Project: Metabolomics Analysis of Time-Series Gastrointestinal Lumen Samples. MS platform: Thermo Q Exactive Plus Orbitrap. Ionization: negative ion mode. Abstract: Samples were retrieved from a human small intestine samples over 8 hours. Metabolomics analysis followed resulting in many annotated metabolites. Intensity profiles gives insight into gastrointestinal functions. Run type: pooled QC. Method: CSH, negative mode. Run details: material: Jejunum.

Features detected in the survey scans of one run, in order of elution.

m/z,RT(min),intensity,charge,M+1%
429.1962,2.38,9.8e5,-,-
401.2895,2.38,8.9e5,-,-
455.3513,2.38,3.1e5,-,-
431.1926,2.38,3.0e5,-,-
156.9958,2.38,2.2e5,-,-
377.2446,2.38,1.6e5,-,-
157.1218,2.39,3.2e5,-,-
212.0206,2.39,7.2e5,-,-
142.9773,2.40,2.5e5,-,-
114.9346,2.40,1.7e5,-,-
137.0258,2.41,5.1e5,-,-
126.9996,2.41,2.8e5,-,-
389.2893,2.41,2.2e5,-,-
325.1831,2.41,2.0e5,-,-
124.9667,2.41,1.6e5,-,-
209.9332,2.41,1.4e5,-,-
232.9780,2.41,4.5e5,-,-
173.9560,2.41,4.5e5,-,-
155.9453,2.41,3.6e5,-,-
205.1583,2.41,2.2e5,-,-
202.9443,2.41,1.9e5,-,-
262.0200,2.41,1.9e5,-,-
413.2896,2.41,1.3e5,-,-
246.9801,2.41,1.3e5,-,-
393.2938,2.41,1.2e5,-,-
474.8523,2.41,1.2e5,-,-
267.2319,2.42,9.6e5,1,18
212.9260,2.42,2.0e5,-,-
227.2005,2.42,1.3e5,-,-
288.9076,2.43,2.9e5,-,-
445.2200,2.43,1.3e5,-,-
286.9108,2.44,6.4e5,-,-
210.9304,2.44,5.2e5,-,-
137.0259,2.44,4.5e5,-,-
310.9009,2.44,3.2e5,-,-
212.0924,2.44,3.0e5,-,-
254.9599,2.44,2.6e5,-,-
311.1675,2.44,2.0e5,-,-
292.9449,2.44,1.9e5,-,-
299.0050,2.44,1.3e5,-,-
143.1061,2.44,1.3e5,-,-
223.0188,2.44,1.3e5,-,-
236.9702,2.44,1.3e5,-,-
434.8596,2.44,1.1e5,-,-
336.9629,2.44,1.1e5,-,-
215.0033,2.44,3.9e5,-,-
234.9196,2.44,3.2e5,-,-
184.0420,2.44,3.0e5,-,-
469.2640,2.44,2.2e5,-,-
211.2266,2.44,1.5e5,-,-
116.9269,2.44,1.1e5,-,-
292.8903,2.45,3.0e5,1,30
233.9229,2.45,2.4e5,-,-
374.8933,2.45,1.8e5,-,-
218.0051,2.45,1.4e5,-,-
414.8859,2.46,1.6e5,-,-
336.9086,2.46,1.2e5,-,-
202.9860,2.46,1.2e5,-,-
220.0188,2.46,1.1e5,-,-
174.9522,2.47,9.2e5,-,-
418.9116,2.47,1.2e5,-,-
212.0582,2.47,4.7e5,-,-
212.0516,2.47,1.7e5,-,-
396.9293,2.47,1.5e5,-,-
358.9448,2.47,1.2e5,-,-
116.9708,2.48,1.9e5,-,-
213.0194,2.48,1.2e5,-,-
353.0866,2.48,1.1e5,-,-
314.9266,2.49,2.9e5,-,-
142.0186,2.49,2.6e5,-,-
439.3050,2.49,1.8e5,-,-
284.2664,2.49,1.3e5,-,-
156.9420,2.50,2.8e5,-,-
166.0314,2.50,2.0e5,-,-
370.2421,2.50,1.1e5,-,-
212.0856,2.50,1.1e6,-,-
212.0891,2.50,5.4e5,-,-
234.9744,2.50,3.9e5,-,-
463.3265,2.50,2.2e5,-,-
269.2476,2.50,1.4e5,-,-
456.2141,2.51,3.5e5,-,-
212.1326,2.52,1.0e6,-,-
445.2528,2.52,9.3e5,-,-
288.2910,2.52,5.9e5,-,-
464.3121,2.53,6.3e5,-,-
365.2555,2.60,8.2e5,-,-
445.2529,2.62,7.8e5,-,-
321.2398,2.62,3.7e5,-,-
456.2145,2.63,4.9e5,-,-
279.2319,2.63,5.1e5,-,-
173.9559,2.63,3.7e5,-,-
212.0923,2.63,3.0e5,-,-
403.2424,2.63,1.9e5,-,-
176.9478,2.64,5.2e5,-,-
256.2353,2.64,4.7e5,-,-
232.9779,2.64,3.7e5,-,-
233.9228,2.64,2.2e5,-,-
653.4036,2.64,1.8e5,-,-
236.9700,2.64,1.7e5,-,-
469.2639,2.64,1.7e5,-,-
655.4196,2.65,1.1e6,1,41
208.9333,2.65,7.9e5,-,-
691.3963,2.65,7.6e5,1,41
137.0258,2.65,4.7e5,-,-
611.5235,2.65,4.4e5,1,44
156.9418,2.65,2.5e5,-,-
212.9261,2.65,2.4e5,-,-
143.1061,2.65,1.6e5,-,-
368.2457,2.65,4.2e5,-,-
210.9302,2.65,3.6e5,-,-
212.0547,2.65,2.9e5,-,-
155.9453,2.65,2.7e5,-,-
199.1691,2.65,1.5e5,-,-
262.0199,2.65,1.3e5,-,-
375.2734,2.66,6.1e5,1,24
142.9772,2.66,1.8e5,-,-
213.0206,2.66,1.3e5,-,-
234.9196,2.67,2.6e5,-,-
156.9958,2.67,1.9e5,-,-
293.1747,2.69,6.7e5,-,-
358.1497,2.69,3.7e5,-,-
367.2307,2.69,2.7e5,-,-
378.2743,2.69,2.4e5,-,-
421.2928,2.71,4.8e5,-,-
416.4692,2.71,3.3e5,-,-
304.2090,2.71,2.9e5,-,-
449.3115,2.71,1.3e5,-,-
212.0644,2.71,9.9e5,-,-
719.5620,2.71,5.2e5,1,30
139.0054,2.71,4.6e5,-,-
417.6459,2.71,1.6e5,-,-
434.9307,2.71,1.5e5,-,-
625.5390,2.72,1.0e6,1,50
505.3735,2.72,5.2e5,-,-
659.5238,2.72,5.2e5,1,19
155.0001,2.72,4.3e5,-,-
314.9265,2.72,4.2e5,-,-
414.8860,2.72,2.7e5,-,-
433.3333,2.72,2.6e5,-,-
269.2391,2.72,1.6e5,-,-
351.2501,2.73,2.7e5,-,-
212.0193,2.74,1.1e6,-,-
212.0538,2.74,2.5e5,-,-
547.3057,2.75,2.7e5,1,21
212.0929,2.75,2.3e5,-,-
116.9269,2.75,1.4e5,-,-
116.3255,2.76,3.1e5,-,-
563.2858,2.76,1.6e5,-,-
116.3280,2.76,1.6e5,-,-
262.0199,2.76,1.3e5,-,-
639.2678,2.76,5.9e5,1,57
232.9781,2.76,4.0e5,-,-
135.0342,2.76,2.0e5,-,-
212.0967,2.76,1.7e5,-,-
310.9010,2.77,2.3e5,-,-
233.9229,2.77,2.2e5,-,-
288.9077,2.77,2.2e5,-,-
220.0187,2.77,1.2e5,-,-
209.9331,2.77,1.2e5,-,-
208.9334,2.78,1.0e6,-,-
173.9560,2.78,3.8e5,-,-
292.8903,2.78,2.9e5,-,-
142.9773,2.78,1.5e5,-,-
116.9708,2.78,1.3e5,-,-
336.9083,2.78,1.2e5,-,-
370.8672,2.78,1.1e5,-,-
210.9303,2.79,4.6e5,-,-
286.9108,2.79,4.3e5,-,-
155.9453,2.79,3.5e5,-,-
234.9196,2.79,3.2e5,-,-
292.9447,2.79,1.8e5,-,-
305.0220,2.79,1.1e5,-,-
403.2506,2.79,2.5e5,-,-
673.3910,2.79,1.7e5,-,-
211.2268,2.79,1.7e5,-,-
210.0582,2.79,1.7e5,-,-
223.0188,2.79,1.5e5,-,-
176.9478,2.80,4.3e5,-,-
389.2660,2.80,2.5e5,-,-
405.2465,2.80,2.2e5,-,-
213.0198,2.80,1.5e5,-,-
370.2425,2.80,1.4e5,-,-
148.1115,2.80,1.4e5,-,-
227.2004,2.80,1.3e5,-,-
175.9516,2.80,1.2e5,-,-
212.0550,2.81,3.0e5,-,-
379.2311,2.81,2.6e5,-,-
171.1375,2.81,1.7e5,-,-
378.2742,2.82,3.4e5,-,-
506.3760,2.82,3.2e5,-,-
718.5660,2.82,3.0e5,-,-
421.2932,2.82,2.1e5,-,-
336.9628,2.82,2.0e5,-,-
719.5622,2.82,1.0e6,1,42
463.3268,2.82,9.3e5,1,24
637.5393,2.82,8.0e5,1,46
293.1746,2.82,7.2e5,-,-
358.1496,2.82,5.0e5,-,-
433.3336,2.82,3.1e5,-,-
393.2929,2.82,3.0e5,-,-
